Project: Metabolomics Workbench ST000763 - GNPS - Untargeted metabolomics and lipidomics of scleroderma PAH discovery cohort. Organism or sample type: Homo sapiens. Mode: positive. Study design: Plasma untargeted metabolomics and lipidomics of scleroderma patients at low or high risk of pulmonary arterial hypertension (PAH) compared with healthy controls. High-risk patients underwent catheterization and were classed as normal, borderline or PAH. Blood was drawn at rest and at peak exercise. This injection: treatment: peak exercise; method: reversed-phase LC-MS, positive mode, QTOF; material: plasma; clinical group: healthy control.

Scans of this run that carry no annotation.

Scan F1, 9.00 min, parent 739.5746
88.113  94, 634.647  156, 652.658  339, 739.583  999

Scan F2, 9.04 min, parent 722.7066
59.064  97, 184.073  13, 268.302  9, 269.301  7, 423.346  18, 425.361  37, 435.347  10, 437.359  12, 449.363  15, 451.375  7
463.375  16, 521.456  10, 549.492  7, 561.493  11, 575.510  13, 579.536  8, 581.534  8, 589.523  18, 603.533  6, 605.643  23
607.567  33, 622.646  22, 623.650  125, 646.648  30, 664.664  8, 704.684  11, 705.493  7, 722.711  999

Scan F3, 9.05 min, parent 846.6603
161.131  20, 184.072  28, 263.165  10, 269.226  6, 285.220  5, 337.275  7, 339.291  10, 383.359  7, 499.377  26, 525.391  108
527.408  58, 547.374  16, 549.391  23, 623.500  124, 661.607  6, 758.563  11, 759.572  109, 787.559  6, 788.603  21, 829.619  18
829.645  14, 829.682  9, 846.662  999

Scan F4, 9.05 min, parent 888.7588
571.469  47, 573.486  47, 575.501  133, 577.517  50, 589.480  46, 591.493  111, 597.484  105, 601.514  54, 615.492  67, 835.707  33
853.721  763, 871.717  37, 888.755  999

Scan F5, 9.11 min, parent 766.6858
74.098  11, 88.114  6, 100.113  136, 184.073  15, 581.537  10, 649.665  42, 666.673  19, 667.677  120, 679.562  62, 764.237  6
766.688  999

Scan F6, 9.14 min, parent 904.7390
100.114  25, 184.074  13, 359.081  33, 415.142  55, 605.474  8, 631.489  9, 681.401  19, 844.610  14, 869.722  10, 887.569  174
887.724  10, 904.744  999

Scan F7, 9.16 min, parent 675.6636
360.351  338, 640.625  999, 642.666  146, 658.637  63, 675.662  91

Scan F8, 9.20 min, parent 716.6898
59.063  241, 716.691  999

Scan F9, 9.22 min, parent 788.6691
100.112  26, 184.073  438, 185.078  43, 467.395  23, 576.506  24, 577.516  23, 687.562  28, 771.639  27, 788.670  999

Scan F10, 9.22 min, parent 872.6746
161.133  44, 184.070  90, 261.218  89, 339.294  53, 525.369  41, 527.406  251, 573.385  59, 573.463  64, 573.486  142, 575.483  59
577.517  225, 599.501  402, 649.518  238, 680.629  65, 785.593  120, 812.487  51, 837.723  88, 855.656  48, 855.740  999

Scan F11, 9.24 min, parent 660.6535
252.264  17, 264.269  159, 282.276  26, 292.299  60, 370.355  17, 371.357  14, 396.420  15, 641.630  24, 642.638  235, 660.659  999

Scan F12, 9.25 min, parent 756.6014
100.112  55, 184.072  59, 337.240  140, 397.298  14, 633.539  13, 696.588  303, 756.604  999

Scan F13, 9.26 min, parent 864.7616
547.467  32, 549.486  69, 551.501  96, 563.455  17, 563.473  15, 564.469  50, 565.477  122, 566.480  55, 567.489  57, 573.485  70
575.499  53, 576.508  49, 577.514  146, 578.526  25, 579.520  29, 589.474  16, 590.487  85, 591.495  223, 593.504  47, 603.539  21
619.525  24, 782.558  19, 804.579  17, 811.704  20, 829.721  139, 847.721  52, 861.961  18, 864.753  999

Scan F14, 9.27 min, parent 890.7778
261.219  28, 573.485  95, 575.503  47, 576.507  48, 577.514  204, 590.482  27, 591.492  85, 592.500  47, 593.503  62, 599.502  110
601.516  30, 603.530  50, 616.502  50, 617.507  100, 837.729  55, 855.740  553, 873.744  71, 890.770  999

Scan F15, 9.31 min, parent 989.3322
100.112  76, 803.634  6, 808.571  6, 822.484  14, 846.745  6, 894.514  20, 907.540  8, 908.504  23, 908.536  44, 910.193  5
924.528  7, 924.567  12, 929.468  10, 929.596  10, 929.617  5, 936.621  7, 945.546  7, 954.602  21, 971.193  7, 972.632  7
989.336  999

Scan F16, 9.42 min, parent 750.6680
88.113  69, 451.377  39, 477.390  100, 479.408  65, 493.423  30, 505.426  32, 521.454  43, 549.485  377, 563.497  27, 577.514  30
750.657  999

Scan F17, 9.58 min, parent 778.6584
221.047  167, 461.294  61, 473.331  298, 479.408  48, 481.424  289, 505.421  96, 507.439  92, 519.438  121, 522.523  80, 533.454  62
547.472  74, 561.488  124, 575.502  176, 713.569  44, 725.608  101, 743.620  999, 760.748  60, 761.627  120

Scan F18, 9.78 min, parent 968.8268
203.180  49, 269.228  47, 311.240  45, 337.273  186, 621.483  90, 623.502  995, 647.501  999, 649.511  83, 671.501  225, 951.737  310

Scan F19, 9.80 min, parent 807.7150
59.063  46, 184.073  57, 185.079  9, 501.383  11, 507.443  16, 509.465  9, 510.445  13, 519.432  10, 532.450  9, 533.434  15
533.464  7, 534.452  11, 561.493  7, 562.489  7, 564.502  10, 576.505  17, 577.510  19, 578.512  24, 579.548  9, 601.529  16
606.545  14, 748.500  12, 748.564  26, 772.661  11, 789.785  13, 790.672  20, 797.666  72, 807.710  999

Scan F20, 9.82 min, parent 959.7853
59.062  42, 88.113  10, 797.667  11, 824.691  11, 874.694  154, 877.697  14, 899.672  189, 899.742  15, 900.658  16, 901.716  30
942.786  12, 956.742  8, 959.781  999

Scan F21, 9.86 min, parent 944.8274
203.180  45, 269.228  51, 287.238  54, 311.238  56, 337.275  163, 597.488  146, 599.503  999, 623.503  901, 625.515  66, 645.487  40
647.504  551, 649.520  68, 927.742  463

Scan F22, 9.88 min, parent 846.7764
545.457  50, 546.460  138, 547.470  496, 548.475  981, 549.478  999, 550.488  55, 551.494  63, 573.486  136, 574.491  386, 575.494  456
599.503  136, 600.506  531, 601.510  710, 602.521  98, 603.525  129, 811.703  81, 829.718  690

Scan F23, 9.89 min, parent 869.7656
285.232  99, 313.273  89, 521.454  236, 522.457  348, 547.471  590, 548.474  999, 549.487  461, 550.490  784, 569.456  103, 570.458  207
571.470  131, 572.474  286, 573.487  84, 574.489  146, 575.502  93, 576.504  132, 595.470  143, 596.471  387, 597.485  134, 598.488  310
600.505  145, 601.517  208, 602.521  476, 623.503  97, 624.504  270, 626.520  169, 834.701  105, 852.711  934

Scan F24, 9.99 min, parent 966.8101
88.077  297, 88.113  999, 575.498  43, 597.482  44, 603.534  50

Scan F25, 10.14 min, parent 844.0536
263.254  188, 826.797  999

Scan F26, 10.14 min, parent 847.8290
313.273  46, 524.473  45, 547.470  246, 548.474  397, 549.486  482, 550.488  773, 551.501  233, 552.505  388, 573.485  628, 574.488  999
575.501  375, 576.504  688, 577.516  74, 578.520  152, 601.518  144, 602.521  382, 604.535  51, 812.718  104, 830.729  346

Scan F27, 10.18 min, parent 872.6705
261.223  105, 263.238  107, 313.275  79, 337.275  51, 549.488  63, 573.486  554, 575.501  999, 577.516  513, 599.501  945, 601.516  339
603.533  41, 837.733  168, 855.741  928, 869.982  60

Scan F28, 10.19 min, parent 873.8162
261.222  84, 263.238  69, 313.275  59, 550.491  47, 573.487  364, 574.490  540, 575.501  709, 576.504  930, 577.518  367, 578.520  530
599.501  644, 600.505  930, 601.519  122, 602.520  271, 838.735  167, 856.744  999, 870.982  53

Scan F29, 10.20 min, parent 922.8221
295.243  45, 311.239  54, 313.263  135, 337.275  52, 339.291  59, 575.503  999, 577.519  708, 599.502  64, 601.519  452, 603.535  114
621.489  47, 623.504  317, 625.520  328, 627.536  42, 649.519  490, 887.747  42, 905.759  456

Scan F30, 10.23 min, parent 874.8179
261.222  68, 262.225  59, 263.233  46, 313.274  73, 314.277  64, 339.288  51, 340.294  50, 550.489  103, 551.496  139, 552.505  143
553.509  132, 573.486  142, 574.490  427, 575.497  697, 576.505  603, 577.511  948, 578.521  642, 579.524  696, 599.502  199, 600.506  655
601.510  999, 602.523  119, 603.525  167, 605.538  48, 629.541  41, 839.735  150, 857.748  761, 871.981  46
